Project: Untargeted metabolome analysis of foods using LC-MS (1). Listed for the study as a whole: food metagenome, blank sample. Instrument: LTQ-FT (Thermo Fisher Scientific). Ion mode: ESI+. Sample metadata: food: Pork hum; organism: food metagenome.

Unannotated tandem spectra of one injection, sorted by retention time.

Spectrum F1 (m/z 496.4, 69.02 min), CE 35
S, above 40% of base peak at m/z 455.0 478.4.
M, 10-40% at m/z 182.9 184.1 303.3 306.3 435.5 452.7 475.6 479.3 487.1.
W, below 10% at m/z 269.4 379.4 383.2 415.9 417.0 419.5 428.3 436.4 437.2 453.9 477.4.

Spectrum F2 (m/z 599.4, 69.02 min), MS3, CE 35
S, above 40% of base peak at m/z 423.4 441.3 581.4.
M, 10-40% at m/z 365.3 405.4.
W, below 10% at m/z 175.3 215.3 217.1 228.7 243.2 267.1 275.0 335.2 350.8 357.5 376.8 391.6 403.4 417.3 545.3 551.6 563.5.

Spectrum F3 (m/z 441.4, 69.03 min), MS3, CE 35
S, above 40% of base peak at m/z 423.3.
M, 10-40% at m/z 255.3 257.3 405.5.
W, below 10% at m/z 177.2 187.1 193.2 195.2 207.1 217.3 232.9 247.1 261.4 287.2 289.2 299.5 309.1 329.0 351.5 363.6 384.0.

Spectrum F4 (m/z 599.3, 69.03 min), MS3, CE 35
S, above 40% of base peak at m/z 281.3 423.3 441.5.
M, 10-40% at m/z 213.1 581.7.

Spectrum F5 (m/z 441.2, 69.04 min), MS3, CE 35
S, above 40% of base peak at m/z 423.3.
W, below 10% at m/z 167.1 189.4 195.3 201.2 217.2 219.0 248.7 261.2 273.4 313.3 329.5.

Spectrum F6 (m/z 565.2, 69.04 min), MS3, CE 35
S, above 40% of base peak at m/z 341.4.
W, below 10% at m/z 351.3 421.1 477.3 506.5 521.3.

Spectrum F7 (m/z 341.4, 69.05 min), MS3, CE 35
S, above 40% of base peak at m/z 110.9 135.1 247.4 267.1.
M, 10-40% at m/z 138.9 201.4 249.4.
W, below 10% at m/z 165.1 323.2.

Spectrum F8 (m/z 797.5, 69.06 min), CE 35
S, above 40% of base peak at m/z 423.4 441.3 599.3.
M, 10-40% at m/z 424.4 442.4 581.3 600.4 617.1.
W, below 10% at m/z 295.3 315.3 351.3 383.1 405.4 406.4 419.4 439.1 459.0 582.5 618.1 621.3 635.2 779.1.

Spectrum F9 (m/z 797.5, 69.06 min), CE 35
S, above 40% of base peak at m/z 442.4 600.4 601.4.
M, 10-40% at m/z 423.1 424.2 441.2 443.4 581.6 582.4 583.3 599.4.
W, below 10% at m/z 352.7 382.1 406.6 407.2 425.2 536.3 618.0 619.1 636.5 637.4 781.5.

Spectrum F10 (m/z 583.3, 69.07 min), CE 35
S, above 40% of base peak at m/z 341.4 565.3.
M, 10-40% at m/z 297.2.
W, below 10% at m/z 269.4 298.4 299.2 402.4 429.4 537.1 539.4 555.3 566.2 568.5.

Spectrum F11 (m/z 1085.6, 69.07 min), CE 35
S, above 40% of base peak at m/z 787.9 1018.9.
M, 10-40% at m/z 905.6 958.9 977.2 979.5 987.5 1049.5.
W, below 10% at m/z 807.7.

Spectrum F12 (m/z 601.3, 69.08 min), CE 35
S, above 40% of base peak at m/z 341.3 537.6 549.1 570.8 584.1.
M, 10-40% at m/z 314.0 347.1 394.3 417.2 437.9 440.1 442.8 464.3.
W, below 10% at m/z 393.3 546.4 566.2.

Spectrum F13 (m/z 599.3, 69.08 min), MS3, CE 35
S, above 40% of base peak at m/z 321.5 386.2 405.4 423.8 581.3.
M, 10-40% at m/z 247.5 279.4 445.5 507.4 563.5.
W, below 10% at m/z 425.4 441.5 475.5.

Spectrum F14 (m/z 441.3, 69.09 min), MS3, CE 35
S, above 40% of base peak at m/z 283.5 423.3 424.0.
M, 10-40% at m/z 187.2 189.4 202.8 409.1 424.6.
W, below 10% at m/z 201.0.

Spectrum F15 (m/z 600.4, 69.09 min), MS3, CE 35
S, above 40% of base peak at m/z 282.3 545.5 582.6.
M, 10-40% at m/z 238.8.

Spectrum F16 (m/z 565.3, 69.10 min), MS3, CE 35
S, above 40% of base peak at m/z 341.3.
W, below 10% at m/z 253.2 421.2 506.3 547.2 548.4.

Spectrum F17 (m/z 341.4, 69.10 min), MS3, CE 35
S, above 40% of base peak at m/z 109.1 265.2.
M, 10-40% at m/z 205.1 267.6 323.2.

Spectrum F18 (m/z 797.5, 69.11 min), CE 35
S, above 40% of base peak at m/z 423.3 441.3 599.3 600.4.
M, 10-40% at m/z 424.4 442.2 582.0 582.6 617.0.
W, below 10% at m/z 328.8 340.3 383.3 384.4 405.4 406.5 440.4 459.1 545.4 618.0 635.5 659.9 771.9.

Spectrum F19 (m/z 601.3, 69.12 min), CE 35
S, above 40% of base peak at m/z 565.2 582.8.
M, 10-40% at m/z 205.0 388.3 407.2 471.2 510.4 543.4 557.5 563.5 583.4 592.8.
W, below 10% at m/z 210.0 263.1 295.4 347.9 423.3 447.1 470.5 513.0 525.4 559.8.

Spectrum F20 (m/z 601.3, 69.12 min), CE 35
S, above 40% of base peak at m/z 428.6 440.2 526.1 583.8 589.6 593.2.
M, 10-40% at m/z 193.3 209.1 230.7 251.2 309.3 349.9 362.1 386.3 398.2 420.3 430.2 469.6 533.6 584.5.
W, below 10% at m/z 224.9 545.3.

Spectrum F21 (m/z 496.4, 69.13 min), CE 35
S, above 40% of base peak at m/z 405.8 455.0 478.4.
M, 10-40% at m/z 292.8 305.6 334.2 393.9 416.6 435.3 453.9 460.5 472.2 477.5 479.6.
W, below 10% at m/z 235.8 328.2 349.8 361.4 362.2 384.9 388.6 397.9.

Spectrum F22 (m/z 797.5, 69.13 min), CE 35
S, above 40% of base peak at m/z 600.4 601.3.
M, 10-40% at m/z 423.5 424.5 425.4 441.3 442.4 443.5 582.2 599.2 618.2.
W, below 10% at m/z 320.9 366.4 405.5 406.5 411.4 414.4 583.4 590.9 619.1 780.2 781.5.

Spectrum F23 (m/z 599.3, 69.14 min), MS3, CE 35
S, above 40% of base peak at m/z 267.4 381.1 423.3 581.4.
M, 10-40% at m/z 227.3 259.2 282.9 301.5 365.4 441.9.
W, below 10% at m/z 395.1 411.3.

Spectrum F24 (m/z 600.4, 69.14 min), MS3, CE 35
S, above 40% of base peak at m/z 406.7 423.4 582.5.
M, 10-40% at m/z 187.2 227.4 256.3 294.1 352.0 421.9 442.6 509.5.
W, below 10% at m/z 191.0 201.3 262.3 273.3 363.0 395.8 405.5.

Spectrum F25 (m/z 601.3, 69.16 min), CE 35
S, above 40% of base peak at m/z 341.3 399.1 565.3.
M, 10-40% at m/z 335.7 390.2 421.4 497.6 508.3 509.8 535.5 582.9 583.5.
W, below 10% at m/z 304.1 475.3 484.4.

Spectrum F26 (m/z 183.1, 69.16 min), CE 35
S, above 40% of base peak at m/z 147.0 165.0.
W, below 10% at m/z 110.9 129.0.

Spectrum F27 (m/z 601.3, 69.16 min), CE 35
S, above 40% of base peak at m/z 541.5 566.2 584.4.
M, 10-40% at m/z 398.1 440.2 455.1 461.2 504.5 553.4 582.7 586.7 593.3.
W, below 10% at m/z 179.1 260.2 307.2 397.3 509.2 599.0.

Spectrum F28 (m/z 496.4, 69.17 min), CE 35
S, above 40% of base peak at m/z 454.9 472.2 475.3 478.3.
M, 10-40% at m/z 166.8 301.1 308.3 334.0 353.4 378.9 382.2 392.3 419.6 436.6 437.7 442.5 448.0 460.4 469.0 473.1.
W, below 10% at m/z 383.2 479.5.

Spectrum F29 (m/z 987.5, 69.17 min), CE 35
S, above 40% of base peak at m/z 841.2 916.2 950.9.
M, 10-40% at m/z 501.5 661.3 718.4 826.2 873.1 925.6 959.4.
W, below 10% at m/z 671.5.

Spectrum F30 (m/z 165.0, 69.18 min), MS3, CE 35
S, above 40% of base peak at m/z 146.9.
M, 10-40% at m/z 128.9.
W, below 10% at m/z 68.8 111.0.

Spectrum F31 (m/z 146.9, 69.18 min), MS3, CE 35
S, above 40% of base peak at m/z 68.9.
M, 10-40% at m/z 128.8.
W, below 10% at m/z 60.7 84.9 99.3 100.8 111.1.

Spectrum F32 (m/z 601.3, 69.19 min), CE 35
S, above 40% of base peak at m/z 583.2.
M, 10-40% at m/z 252.3 256.0 314.0 516.9 565.7 584.6.
W, below 10% at m/z 209.8 227.1 339.8 349.7 457.5 483.7 559.9.

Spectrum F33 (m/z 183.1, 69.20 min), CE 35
S, above 40% of base peak at m/z 146.8 164.9.
W, below 10% at m/z 110.9 129.0.

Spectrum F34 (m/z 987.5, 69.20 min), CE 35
S, above 40% of base peak at m/z 487.6 953.8 961.1.
M, 10-40% at m/z 617.6 626.8 732.6 882.7 963.6 969.6.
W, below 10% at m/z 387.3 941.3.

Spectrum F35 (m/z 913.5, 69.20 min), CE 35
S, above 40% of base peak at m/z 620.2 891.4 894.8 909.5.
M, 10-40% at m/z 698.9 733.1 748.5 751.1 795.4.

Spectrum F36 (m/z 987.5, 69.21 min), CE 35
S, above 40% of base peak at m/z 435.7 452.7 566.2 594.4 751.3 756.3 841.6 974.5.
M, 10-40% at m/z 518.4 531.3 686.3 759.1.

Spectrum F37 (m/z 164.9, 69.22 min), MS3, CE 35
S, above 40% of base peak at m/z 147.0.
M, 10-40% at m/z 129.0.
W, below 10% at m/z 111.1.

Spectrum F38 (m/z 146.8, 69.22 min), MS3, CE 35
S, above 40% of base peak at m/z 68.9.
M, 10-40% at m/z 102.4 129.0.

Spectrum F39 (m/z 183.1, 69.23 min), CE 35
S, above 40% of base peak at m/z 146.9 164.9.
M, 10-40% at m/z 128.9.
W, below 10% at m/z 111.0.

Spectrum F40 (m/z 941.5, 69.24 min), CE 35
S, above 40% of base peak at m/z 383.7 899.8.
M, 10-40% at m/z 525.3.

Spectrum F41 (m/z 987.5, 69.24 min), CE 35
S, above 40% of base peak at m/z 611.8 889.9 941.0.
M, 10-40% at m/z 378.3 453.0 680.6.

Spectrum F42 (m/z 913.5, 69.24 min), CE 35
S, above 40% of base peak at m/z 853.7.
M, 10-40% at m/z 385.2 556.1 579.3 584.4 645.3 703.5 769.4 877.7 889.3 896.7.
W, below 10% at m/z 790.4.

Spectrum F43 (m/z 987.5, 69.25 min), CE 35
S, above 40% of base peak at m/z 841.3 919.5.
M, 10-40% at m/z 667.6.

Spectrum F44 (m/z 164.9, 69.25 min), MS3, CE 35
S, above 40% of base peak at m/z 146.9.
M, 10-40% at m/z 128.9.
W, below 10% at m/z 69.0.

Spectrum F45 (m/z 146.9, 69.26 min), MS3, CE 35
S, above 40% of base peak at m/z 68.9.
M, 10-40% at m/z 87.0 110.9 128.9.
W, below 10% at m/z 102.7 127.3.

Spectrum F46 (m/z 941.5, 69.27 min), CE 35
S, above 40% of base peak at m/z 597.3 897.2.
M, 10-40% at m/z 439.3 457.4 459.1 613.3 614.9 722.3 742.7 765.8 795.1 822.2 854.0 854.6 875.3 905.8 923.5.
W, below 10% at m/z 401.0 737.7 753.2.

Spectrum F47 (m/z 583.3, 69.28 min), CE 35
S, above 40% of base peak at m/z 342.3 566.3.
M, 10-40% at m/z 297.2 341.4 565.3.
W, below 10% at m/z 225.2 240.6 280.2 281.2 298.3 299.1 311.2 390.5 396.4 464.4 478.3 501.2 524.4 540.6 546.2 552.1 568.4.

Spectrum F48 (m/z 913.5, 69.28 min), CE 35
S, above 40% of base peak at m/z 451.0 621.4 898.8.
M, 10-40% at m/z 429.4 494.3 567.7 639.0 733.6 755.7 764.6 766.6 770.2 798.7 815.4 856.6 868.0 875.0 877.1 884.5 895.2 896.6.
W, below 10% at m/z 797.2.

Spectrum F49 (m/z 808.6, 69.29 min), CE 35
S, above 40% of base peak at m/z 772.5 790.4.
M, 10-40% at m/z 650.5 690.5.
W, below 10% at m/z 570.3 626.3 692.5 721.4 754.7 762.2 767.2.

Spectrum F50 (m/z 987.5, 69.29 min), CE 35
S, above 40% of base peak at m/z 574.6 670.2 781.4 939.8.
M, 10-40% at m/z 330.2 777.7 805.8 841.3 969.5.
W, below 10% at m/z 276.7 642.5.

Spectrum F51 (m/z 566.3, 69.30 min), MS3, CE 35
S, above 40% of base peak at m/z 341.3 342.4.
W, below 10% at m/z 160.6 188.0 398.2 401.1 422.4 443.5 477.3 508.3 548.7.

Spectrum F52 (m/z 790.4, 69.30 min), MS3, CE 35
S, above 40% of base peak at m/z 754.7 772.4.
M, 10-40% at m/z 407.0 546.1 569.2.

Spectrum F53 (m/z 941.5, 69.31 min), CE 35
S, above 40% of base peak at m/z 356.0 421.3 655.3 791.3 837.2 855.7 881.5 897.4.
M, 10-40% at m/z 308.3.

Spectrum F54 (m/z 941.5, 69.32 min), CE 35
S, above 40% of base peak at m/z 624.7 804.2 889.0.
M, 10-40% at m/z 753.6 898.9 924.0.

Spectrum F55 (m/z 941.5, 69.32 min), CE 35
S, above 40% of base peak at m/z 603.3 618.4 648.8 777.3 797.2 846.4 887.1 899.7.
M, 10-40% at m/z 401.6 423.6 611.5 623.6 712.3.

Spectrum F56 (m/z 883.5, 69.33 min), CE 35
S, above 40% of base peak at m/z 738.3 847.0.
M, 10-40% at m/z 267.4 865.1.

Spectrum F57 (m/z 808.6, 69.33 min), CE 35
S, above 40% of base peak at m/z 690.5 772.6 790.4.
M, 10-40% at m/z 650.5.
W, below 10% at m/z 613.4 630.4 717.2 741.6 750.7 754.6.

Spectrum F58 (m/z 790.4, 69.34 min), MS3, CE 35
S, above 40% of base peak at m/z 772.8.
M, 10-40% at m/z 680.8.

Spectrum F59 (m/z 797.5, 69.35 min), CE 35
S, above 40% of base peak at m/z 441.2 599.4.
M, 10-40% at m/z 321.2 423.3 581.3 617.1.
W, below 10% at m/z 247.4 269.2 273.3 285.6 351.3 352.7 365.3 410.9 421.4 453.1 491.5 620.2 704.7 723.3 779.4.

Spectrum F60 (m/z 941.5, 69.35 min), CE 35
S, above 40% of base peak at m/z 442.0 896.3.

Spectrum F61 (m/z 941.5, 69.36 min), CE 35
S, above 40% of base peak at m/z 370.5 597.9 677.7 898.7 925.8.
M, 10-40% at m/z 795.0 796.2 796.8 889.6 899.3.
W, below 10% at m/z 441.8.

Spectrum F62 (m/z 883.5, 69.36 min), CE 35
S, above 40% of base peak at m/z 547.5 779.7 821.0.
M, 10-40% at m/z 377.4 550.2 594.9 823.6 849.5.
W, below 10% at m/z 744.6.

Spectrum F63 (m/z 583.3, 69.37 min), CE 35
S, above 40% of base peak at m/z 565.3 566.4.
M, 10-40% at m/z 297.2 341.4 342.3.
W, below 10% at m/z 298.3 299.3 393.4 405.2 422.2 429.4 510.4 523.4 524.3 530.6 531.5 539.4 555.3.
